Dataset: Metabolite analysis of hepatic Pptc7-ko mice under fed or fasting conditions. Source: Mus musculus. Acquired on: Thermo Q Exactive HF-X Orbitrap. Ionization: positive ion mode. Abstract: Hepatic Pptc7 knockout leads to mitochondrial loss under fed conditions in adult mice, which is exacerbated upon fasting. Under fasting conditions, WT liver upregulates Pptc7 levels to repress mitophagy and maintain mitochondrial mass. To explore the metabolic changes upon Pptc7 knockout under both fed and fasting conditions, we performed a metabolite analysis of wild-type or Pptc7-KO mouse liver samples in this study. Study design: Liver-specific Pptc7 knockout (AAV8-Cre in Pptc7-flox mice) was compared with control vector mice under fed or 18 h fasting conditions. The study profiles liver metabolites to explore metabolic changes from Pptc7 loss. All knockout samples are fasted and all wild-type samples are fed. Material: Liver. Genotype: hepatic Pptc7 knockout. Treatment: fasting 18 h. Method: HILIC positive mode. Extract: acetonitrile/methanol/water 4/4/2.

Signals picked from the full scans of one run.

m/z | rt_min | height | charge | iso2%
82.0054 | 23.66 | 4.5e5 | - | -
160.0744 | 23.67 | 3.4e5 | - | -
124.0616 | 23.67 | 3.1e5 | - | -
83.0609 | 23.69 | 2.1e6 | - | -
98.0480 | 23.70 | 2.6e6 | - | -
84.0562 | 23.70 | 1.3e6 | - | -
123.1170 | 23.70 | 3.3e5 | - | -
126.0939 | 23.77 | 6.6e5 | - | -
122.9896 | 23.78 | 1.2e6 | - | -
123.9980 | 23.78 | 1.2e6 | - | -
124.1770 | 23.79 | 1.5e6 | - | -
123.0558 | 23.79 | 7.5e5 | - | -
124.0618 | 23.79 | 2.9e5 | - | -
98.0479 | 23.80 | 3.0e6 | - | -
123.7495 | 23.80 | 6.0e5 | - | -
97.0766 | 23.81 | 8.4e5 | - | -
83.0609 | 23.84 | 2.0e6 | - | -
123.9991 | 23.84 | 5.2e5 | - | -
124.0144 | 23.84 | 2.9e5 | - | -
83.0502 | 23.86 | 7.9e5 | - | -
79.0423 | 23.87 | 2.7e5 | - | -
122.9918 | 23.88 | 1.1e6 | - | -
126.0939 | 23.89 | 7.6e5 | - | -
85.0290 | 23.90 | 4.8e5 | - | -
124.0617 | 23.92 | 2.8e5 | - | -
122.9899 | 23.93 | 9.8e5 | - | -
83.0609 | 23.96 | 1.8e6 | - | -
95.0609 | 23.96 | 1.5e6 | - | -
105.0450 | 23.96 | 7.8e5 | - | -
122.0714 | 23.96 | 7.3e5 | - | -
148.0867 | 23.96 | 5.9e5 | - | -
160.0744 | 23.96 | 4.2e5 | - | -
69.0454 | 23.96 | 3.1e5 | - | -
98.0479 | 23.97 | 3.1e6 | - | -
96.0687 | 23.97 | 1.0e6 | - | -
112.0636 | 23.97 | 8.1e5 | - | -
80.0375 | 23.97 | 7.2e5 | - | -
123.0558 | 23.97 | 6.8e5 | - | -
106.0403 | 23.97 | 5.2e5 | - | -
80.0501 | 23.97 | 4.7e5 | - | -
173.0821 | 23.97 | 4.2e5 | - | -
200.0930 | 23.97 | 3.6e5 | - | -
122.0592 | 23.97 | 2.8e5 | - | -
72.0450 | 23.97 | 2.6e5 | - | -
122.7459 | 23.98 | 5.9e5 | - | -
84.0562 | 23.99 | 1.2e6 | - | -
133.0589 | 23.99 | 2.6e5 | - | -
74.0607 | 24.00 | 4.5e5 | - | -
123.1677 | 24.02 | 1.3e6 | - | -
124.1766 | 24.02 | 1.1e6 | - | -
122.9901 | 24.02 | 1.1e6 | - | -
123.9966 | 24.02 | 8.9e5 | - | -
82.0046 | 24.02 | 3.3e5 | - | -
98.0479 | 24.04 | 3.2e6 | - | -
123.0076 | 24.04 | 3.2e5 | - | -
83.0502 | 24.04 | 8.7e5 | - | -
126.0938 | 24.04 | 6.8e5 | - | -
74.0607 | 24.04 | 5.3e5 | - | -
97.0654 | 24.04 | 2.7e5 | - | -
100.0636 | 24.06 | 1.4e6 | - | -
123.0556 | 24.07 | 6.4e5 | - | -
123.1042 | 24.07 | 3.3e5 | - | -
122.9918 | 24.07 | 1.1e6 | - | -
123.9985 | 24.07 | 9.8e5 | - | -
123.1505 | 24.08 | 2.6e5 | - | -
83.0609 | 24.12 | 2.2e6 | - | -
97.0765 | 24.12 | 8.7e5 | - | -
96.0687 | 24.12 | 5.0e5 | - | -
175.0978 | 24.12 | 4.0e5 | - | -
124.1771 | 24.13 | 1.1e6 | - | -
122.9899 | 24.13 | 1.0e6 | - | -
123.9965 | 24.13 | 8.2e5 | - | -
123.4142 | 24.17 | 7.7e5 | - | -
122.7457 | 24.17 | 7.6e5 | - | -
124.4260 | 24.17 | 7.1e5 | - | -
123.7499 | 24.17 | 6.4e5 | - | -
100.0397 | 24.19 | 1.6e6 | - | -
126.0938 | 24.21 | 6.5e5 | - | -
123.1681 | 24.24 | 2.5e6 | - | -
124.1769 | 24.24 | 2.3e6 | - | -
122.9899 | 24.24 | 1.6e6 | - | -
123.9964 | 24.24 | 1.5e6 | - | -
82.1014 | 24.24 | 7.6e5 | - | -
82.0045 | 24.24 | 5.1e5 | - | -
123.0558 | 24.27 | 7.4e5 | - | -
148.0867 | 24.30 | 8.7e5 | - | -
123.1170 | 24.30 | 4.0e5 | - | -
124.1770 | 24.31 | 2.0e6 | - | -
123.9961 | 24.31 | 1.1e6 | - | -
123.0075 | 24.31 | 4.8e5 | - | -
160.0744 | 24.31 | 4.6e5 | - | -
106.0403 | 24.31 | 4.5e5 | - | -
124.0143 | 24.31 | 4.2e5 | - | -
173.0821 | 24.31 | 3.0e5 | - | -
200.0929 | 24.31 | 2.7e5 | - | -
97.0765 | 24.32 | 8.1e5 | - | -
175.0979 | 24.32 | 5.4e5 | - | -
123.1505 | 24.32 | 4.1e5 | - | -
124.1592 | 24.32 | 3.1e5 | - | -
111.0919 | 24.32 | 2.5e5 | - | -
84.0562 | 24.33 | 1.3e6 | - | -
68.0502 | 24.34 | 2.9e6 | - | -
100.0397 | 24.34 | 2.0e6 | - | -
101.0602 | 24.35 | 6.4e5 | - | -
147.0664 | 24.37 | 2.9e5 | - | -
119.0606 | 24.37 | 2.4e5 | - | -
83.0609 | 24.39 | 2.6e6 | 1 | -
95.0609 | 24.39 | 1.6e6 | - | -
97.0765 | 24.39 | 1.1e6 | - | -
96.0688 | 24.39 | 1.0e6 | - | -
122.0713 | 24.39 | 9.4e5 | - | -
106.0404 | 24.39 | 5.2e5 | - | -
69.0454 | 24.39 | 4.2e5 | - | -
122.0592 | 24.39 | 2.9e5 | - | -
148.0744 | 24.39 | 2.8e5 | - | -
124.0621 | 24.40 | 2.7e5 | - | -
83.0502 | 24.43 | 8.4e5 | - | -
137.0901 | 24.43 | 2.4e5 | - | -
126.0939 | 24.44 | 6.8e5 | - | -
112.0636 | 24.46 | 8.7e5 | - | -
123.1048 | 24.49 | 3.3e5 | - | -
124.1123 | 24.49 | 2.6e5 | - | -
124.1771 | 24.53 | 1.7e6 | - | -
122.7457 | 24.53 | 8.1e5 | - | -
123.4145 | 24.53 | 8.0e5 | - | -
123.7493 | 24.53 | 6.4e5 | - | -
82.1015 | 24.53 | 6.2e5 | - | -
122.9919 | 24.53 | 1.5e6 | - | -
123.9985 | 24.53 | 1.1e6 | - | -
82.0055 | 24.53 | 4.5e5 | - | -
148.0868 | 24.55 | 6.0e5 | - | -
124.1589 | 24.57 | 2.5e5 | - | -
123.1676 | 24.59 | 2.1e6 | - | -
122.9901 | 24.59 | 1.7e6 | - | -
123.9968 | 24.59 | 1.1e6 | - | -
82.0046 | 24.59 | 5.7e5 | - | -
123.1046 | 24.60 | 3.4e5 | - | -
125.0842 | 24.61 | 3.2e6 | - | -
98.0479 | 24.61 | 2.9e6 | - | -
84.0562 | 24.63 | 9.6e5 | - | -
122.7456 | 24.64 | 7.6e5 | - | -
83.0609 | 24.65 | 2.5e6 | - | -
100.0397 | 24.65 | 2.0e6 | - | -
122.0714 | 24.65 | 9.4e5 | - | -
97.0765 | 24.65 | 7.9e5 | - | -
106.0403 | 24.65 | 5.5e5 | - | -
160.0745 | 24.65 | 4.7e5 | - | -
200.0931 | 24.65 | 3.0e5 | - | -
98.0479 | 24.67 | 2.9e6 | - | -
124.1591 | 24.68 | 2.6e5 | - | -
123.0074 | 24.69 | 4.9e5 | - | -
124.0142 | 24.69 | 3.4e5 | - | -
96.0687 | 24.71 | 7.1e5 | - | -
123.0557 | 24.71 | 5.6e5 | - | -
123.1168 | 24.74 | 3.0e5 | - | -
99.0558 | 24.75 | 3.0e6 | - | -
148.0867 | 24.76 | 7.0e5 | - | -
123.9963 | 24.77 | 7.7e5 | - | -
84.0449 | 24.79 | 3.2e6 | - | -
123.1699 | 24.80 | 6.2e5 | - | -
122.7457 | 24.82 | 7.5e5 | - | -
123.7496 | 24.82 | 5.9e5 | - | -
123.1677 | 24.85 | 2.3e6 | - | -
122.9901 | 24.85 | 2.3e6 | - | -
124.1764 | 24.85 | 1.9e6 | - | -
123.9970 | 24.85 | 1.7e6 | - | -
82.0045 | 24.85 | 6.9e5 | - | -
124.1786 | 24.85 | 4.8e5 | - | -
82.1012 | 24.86 | 8.3e5 | - | -
98.0479 | 24.88 | 3.1e6 | - | -
99.0557 | 24.89 | 2.8e6 | - | -
83.0609 | 24.91 | 1.6e6 | - | -
68.0501 | 24.94 | 2.8e6 | - | -
125.0841 | 24.96 | 3.1e6 | - | -
